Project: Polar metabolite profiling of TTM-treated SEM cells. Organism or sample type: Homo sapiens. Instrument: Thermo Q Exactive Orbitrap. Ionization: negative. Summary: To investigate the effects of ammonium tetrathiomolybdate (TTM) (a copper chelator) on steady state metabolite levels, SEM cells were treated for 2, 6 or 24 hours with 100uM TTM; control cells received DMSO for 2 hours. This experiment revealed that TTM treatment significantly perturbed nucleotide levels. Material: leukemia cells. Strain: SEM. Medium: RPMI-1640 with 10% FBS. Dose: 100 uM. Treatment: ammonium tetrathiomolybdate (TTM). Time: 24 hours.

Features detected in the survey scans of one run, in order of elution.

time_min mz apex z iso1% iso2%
13.88 437.057 9.0e5 - - -
13.92 112.004 5.9e5 - - -
13.92 281.014 2.3e5 - - -
13.92 263.004 2.1e5 - - -
13.94 237.025 4.4e5 - - -
13.94 183.988 2.1e5 - - -
13.98 345.010 9.6e5 1 13 -
14.00 413.036 2.0e5 - - -
14.02 247.009 1.5e6 - - -
14.02 522.072 2.4e5 - - -
14.04 273.025 1.8e6 1 11 -
14.04 240.998 1.4e6 1 11 -
14.04 259.009 1.4e6 1 12 -
14.04 409.062 4.5e5 - - -
14.04 295.009 4.3e5 - - -
14.04 358.041 3.1e5 - - -
14.06 293.015 3.4e5 - - -
14.06 324.036 2.5e5 - - -
14.08 304.031 5.6e5 - - -
14.10 401.036 5.6e5 - - -
14.10 239.019 4.1e5 - - -
14.10 325.041 3.6e5 - - -
14.12 298.020 4.5e5 - - -
14.14 212.020 8.7e5 - - -
14.14 238.983 2.3e5 - - -
14.16 289.020 2.0e6 - - -
14.16 227.019 8.0e5 - - -
14.16 329.051 7.6e5 - - -
14.16 387.020 6.6e5 1 14 -
14.22 364.991 2.4e6 1 17 -
14.22 248.046 6.1e5 - - -
14.22 257.981 5.3e5 - - -
14.22 307.047 5.1e5 - - -
14.22 239.003 4.1e5 - - -
14.22 351.037 3.2e5 - - -
14.22 262.953 2.3e5 - - -
14.26 317.015 7.0e5 - - -
14.26 263.021 4.0e5 - - -
14.28 367.972 2.6e5 - - -
14.28 155.000 2.4e5 - - -
